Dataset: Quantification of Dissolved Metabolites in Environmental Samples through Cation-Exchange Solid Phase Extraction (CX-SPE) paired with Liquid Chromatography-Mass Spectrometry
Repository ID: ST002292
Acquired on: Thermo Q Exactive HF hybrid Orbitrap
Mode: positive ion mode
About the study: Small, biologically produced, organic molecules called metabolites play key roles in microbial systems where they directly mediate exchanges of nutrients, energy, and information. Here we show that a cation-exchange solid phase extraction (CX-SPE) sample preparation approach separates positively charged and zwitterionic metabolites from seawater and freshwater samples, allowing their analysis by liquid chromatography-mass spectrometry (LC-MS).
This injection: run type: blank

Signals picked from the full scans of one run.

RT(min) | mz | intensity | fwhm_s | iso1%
0.04 | 158.027 | 1.2e7 | 7 | 7
0.04 | 141.000 | 3.5e6 | 7 | 7
0.04 | 77.039 | 1.4e6 | 7 | -
0.04 | 91.055 | 1.0e6 | 6 | -
0.04 | 159.011 | 1.5e5 | 6 | -
0.07 | 74.097 | 3.6e7 | 4 | -
0.07 | 88.076 | 1.4e7 | 4 | -
0.07 | 72.081 | 7.6e6 | 4 | -
0.07 | 60.045 | 6.9e6 | 3 | 4
0.07 | 83.061 | 3.2e6 | 3 | -
0.07 | 102.092 | 2.4e6 | 4 | 4
0.07 | 70.066 | 2.1e6 | 4 | -
0.07 | 228.069 | 1.8e6 | 4 | -
0.07 | 86.061 | 1.5e6 | 4 | -
0.07 | 114.092 | 1.4e6 | 4 | -
0.07 | 100.076 | 1.3e6 | 4 | -
0.07 | 100.113 | 1.3e6 | 5 | -
0.07 | 61.040 | 1.2e6 | 4 | -
0.07 | 89.035 | 1.1e6 | 5 | -
0.07 | 87.056 | 1.0e6 | 4 | -
0.07 | 210.058 | 9.0e5 | 4 | 14
0.07 | 110.072 | 8.1e5 | 4 | -
0.07 | 117.102 | 8.0e5 | 6 | -
0.07 | 130.086 | 7.3e5 | 6 | -
0.07 | 104.071 | 6.9e5 | 4 | -
0.07 | 75.056 | 6.6e5 | 4 | -
0.07 | 102.055 | 6.6e5 | 4 | -
0.07 | 230.085 | 6.4e5 | 4 | -
0.07 | 73.040 | 5.0e5 | 13 | -
0.07 | 98.061 | 4.5e5 | 4 | -
0.07 | 94.066 | 4.0e5 | 4 | -
0.07 | 103.051 | 4.0e5 | 5 | -
0.07 | 116.071 | 3.5e5 | 4 | -
0.07 | 170.027 | 3.5e5 | 6 | -
0.07 | 115.050 | 3.3e5 | 4 | -
0.07 | 80.050 | 2.6e5 | 30 | -
0.07 | 114.055 | 2.6e5 | 4 | -
0.07 | 144.138 | 2.5e5 | 7 | -
0.07 | 128.107 | 2.2e5 | 6 | -
0.07 | 226.053 | 2.1e5 | 5 | -
0.07 | 163.098 | 1.9e5 | 5 | -
0.07 | 101.035 | 1.9e5 | 5 | -
0.09 | 124.087 | 1.0e7 | 3 | 7
0.09 | 81.045 | 4.0e6 | 4 | -
0.09 | 98.072 | 3.4e6 | 4 | -
0.09 | 99.056 | 2.3e6 | 4 | -
0.09 | 231.116 | 1.7e6 | 4 | 14
0.09 | 112.051 | 1.5e6 | 3 | -
0.09 | 125.082 | 1.5e6 | 3 | -
0.09 | 167.093 | 9.6e5 | 3 | -
0.09 | 96.056 | 7.9e5 | 3 | -
0.09 | 71.061 | 5.9e5 | 4 | -
0.09 | 105.045 | 5.3e5 | 4 | -
0.09 | 111.067 | 3.6e5 | 5 | -
0.09 | 69.045 | 3.6e5 | 5 | -
0.09 | 138.066 | 3.5e5 | 5 | -
0.09 | 76.040 | 3.1e5 | 5 | -
0.09 | 139.074 | 1.8e5 | 5 | -
0.09 | 136.022 | 1.6e5 | 22 | -
0.10 | 84.056 | 4.1e7 | 3 | -
0.10 | 179.093 | 2.6e7 | 4 | -
0.10 | 85.040 | 2.3e7 | 3 | -
0.10 | 123.079 | 1.3e7 | 5 | -
0.10 | 126.066 | 6.5e6 | 3 | -
0.10 | 137.082 | 3.0e6 | 3 | -
0.10 | 107.061 | 2.8e6 | 5 | -
0.10 | 68.050 | 2.0e6 | 3 | -
0.10 | 149.082 | 8.7e5 | 5 | -
0.10 | 100.040 | 5.7e5 | 4 | -
0.10 | 111.079 | 3.5e5 | 5 | -
0.10 | 93.045 | 3.3e5 | 5 | -
0.10 | 97.040 | 2.4e5 | 5 | -
0.10 | 95.024 | 2.2e5 | 4 | -
0.10 | 153.090 | 1.7e5 | 9 | -
0.12 | 73.077 | 2.3e6 | 5 | -
0.12 | 117.114 | 5.2e5 | 6 | -
0.12 | 139.988 | 4.9e5 | 5 | -
0.12 | 383.400 | 4.7e5 | 5 | -
0.12 | 193.002 | 3.7e5 | 5 | -
0.12 | 67.042 | 2.1e5 | 5 | -
0.12 | 180.982 | 1.6e5 | 5 | -
0.14 | 90.092 | 4.2e6 | 6 | -
0.14 | 338.342 | 9.4e5 | 16 | 24
0.14 | 428.276 | 6.7e5 | 11 | -
0.14 | 257.153 | 3.1e5 | 11 | -
0.14 | 269.035 | 2.8e5 | 14 | -
0.14 | 256.133 | 1.8e5 | 5 | -
0.15 | 296.046 | 2.3e6 | 12 | 5
0.15 | 270.148 | 1.4e6 | 25 | -
0.15 | 149.023 | 1.3e6 | 22 | 9
0.15 | 177.055 | 3.9e5 | 16 | 10
0.15 | 223.097 | 3.3e5 | 14 | 13
0.15 | 194.085 | 3.3e5 | 86 | -
0.15 | 341.104 | 3.1e5 | 9 | -
0.15 | 285.181 | 1.5e5 | 13 | -
0.17 | 309.041 | 4.1e6 | 80 | 4
0.17 | 354.099 | 7.7e5 | 52 | 7
0.17 | 441.271 | 2.3e5 | 82 | -
0.35 | 87.056 | 4.3e5 | 204 | -
0.35 | 130.159 | 2.4e5 | 20 | -
0.35 | 128.954 | 2.2e5 | 84 | -
0.49 | 62.982 | 1.4e5 | 86 | -
0.53 | 340.083 | 2.2e5 | 82 | -
0.54 | 91.030 | 3.1e5 | 57 | -
0.62 | 130.159 | 2.5e5 | 454 | -
0.98 | 70.066 | 2.2e5 | 35 | -
1.03 | 75.056 | 3.1e5 | 21 | -
1.11 | 214.099 | 2.0e5 | 68 | -
1.17 | 110.072 | 1.9e5 | 9 | -
1.17 | 274.274 | 1.7e5 | 472 | -
1.20 | 367.094 | 9.2e6 | 82 | 6
1.20 | 125.082 | 4.9e5 | 85 | 7
1.22 | 93.041 | 1.9e5 | 362 | -
1.22 | 411.989 | 1.6e5 | 79 | -
1.38 | 336.196 | 1.6e5 | 8 | 20
1.38 | 429.016 | 1.6e5 | 80 | -
1.39 | 93.022 | 2.9e5 | 242 | -
1.42 | 328.100 | 5.5e5 | 8 | 22
1.44 | 236.164 | 1.8e5 | 7 | 15
1.47 | 473.265 | 3.0e5 | 14 | 27
1.47 | 283.133 | 2.9e5 | 7 | 21
1.47 | 265.122 | 2.8e5 | 7 | 17
1.47 | 237.127 | 2.4e5 | 7 | 17
1.47 | 328.191 | 1.7e5 | 7 | 23
1.48 | 280.133 | 5.4e5 | 7 | 21
1.50 | 255.159 | 6.1e5 | 7 | 14
1.50 | 300.217 | 3.3e5 | 7 | 14
1.52 | 272.186 | 3.2e5 | 7 | 14
1.53 | 237.091 | 2.3e5 | 7 | 15
1.56 | 300.069 | 3.5e6 | 7 | 18
1.56 | 358.122 | 2.1e5 | 7 | 20
1.61 | 239.128 | 2.2e5 | 12 | 13
1.61 | 101.060 | 2.1e5 | 12 | -
1.63 | 183.078 | 1.7e6 | 8 | 7
1.63 | 98.985 | 8.6e5 | 8 | -
1.63 | 155.047 | 2.3e5 | 8 | -
1.64 | 163.075 | 3.1e5 | 12 | 12
1.64 | 140.011 | 2.1e5 | 8 | -
1.66 | 158.154 | 2.2e5 | 11 | -
1.67 | 118.065 | 2.4e6 | 18 | 9
1.67 | 158.027 | 5.0e5 | 17 | -
1.67 | 141.000 | 3.5e5 | 18 | 7
1.67 | 228.069 | 1.8e5 | 15 | -
1.69 | 199.181 | 3.7e6 | 11 | 11
1.69 | 231.116 | 5.6e5 | 17 | 14
1.69 | 217.107 | 4.7e5 | 7 | 12
1.69 | 216.085 | 4.2e5 | 13 | 14
1.69 | 207.159 | 4.2e5 | 7 | 10
1.69 | 224.186 | 1.6e5 | 7 | -
1.70 | 251.185 | 6.6e5 | 8 | 12
1.70 | 423.183 | 6.3e5 | 69 | -
1.70 | 445.165 | 4.8e5 | 101 | 18
1.70 | 225.196 | 2.9e5 | 16 | 17
1.70 | 257.234 | 2.6e5 | 9 | 14
1.70 | 211.097 | 1.6e5 | 7 | -
1.70 | 313.176 | 1.5e5 | 135 | -
1.72 | 163.133 | 5.0e7 | 7 | 9
1.72 | 180.159 | 8.0e6 | 7 | 9
1.72 | 107.071 | 7.8e6 | 7 | 4
1.72 | 89.060 | 3.4e6 | 7 | 4
1.72 | 142.123 | 1.2e6 | 7 | 7
1.72 | 130.086 | 1.1e6 | 7 | 6
1.72 | 185.115 | 8.9e5 | 7 | 8
1.72 | 101.097 | 7.4e5 | 7 | 7
1.72 | 144.138 | 7.3e5 | 7 | 10
1.72 | 149.060 | 3.8e5 | 7 | 12
1.72 | 226.144 | 1.6e5 | 22 | -
1.72 | 148.097 | 1.5e5 | 7 | -
1.73 | 83.086 | 5.1e5 | 7 | 7
1.73 | 226.180 | 5.0e5 | 7 | 11
1.73 | 244.191 | 3.4e5 | 8 | 11
1.73 | 80.050 | 2.0e5 | 54 | -
1.73 | 145.122 | 1.7e5 | 7 | -
1.75 | 208.191 | 4.5e5 | 8 | 11
1.75 | 213.160 | 2.8e5 | 11 | 17
1.76 | 171.149 | 2.1e7 | 9 | 10
1.76 | 198.185 | 1.1e6 | 13 | 15
1.76 | 60.045 | 3.0e5 | 130 | -
1.76 | 89.071 | 2.1e5 | 9 | -
1.76 | 130.123 | 1.7e5 | 8 | -
1.76 | 145.134 | 1.6e5 | 7 | -
1.78 | 229.202 | 1.1e6 | 9 | 13
1.78 | 73.065 | 5.2e5 | 10 | -
1.78 | 149.117 | 4.0e5 | 7 | -
1.78 | 180.102 | 1.5e5 | 14 | -
1.80 | 196.170 | 2.3e7 | 11 | 13
1.80 | 254.223 | 1.5e6 | 10 | 14
1.80 | 179.128 | 1.8e5 | 6 | -
1.80 | 122.097 | 1.5e5 | 34 | -
1.81 | 379.332 | 3.7e5 | 8 | 31
1.83 | 194.154 | 2.0e6 | 10 | 14
1.83 | 179.064 | 9.3e5 | 9 | 9
1.83 | 91.030 | 3.0e5 | 88 | -
1.83 | 172.133 | 1.9e5 | 9 | -
1.83 | 208.133 | 1.4e5 | 8 | -
1.84 | 184.170 | 6.6e7 | 11 | 12
1.84 | 367.332 | 6.2e5 | 7 | 25
1.84 | 193.144 | 6.0e5 | 6 | -
1.84 | 242.223 | 5.1e5 | 11 | 16
1.84 | 238.201 | 2.5e5 | 6 | -
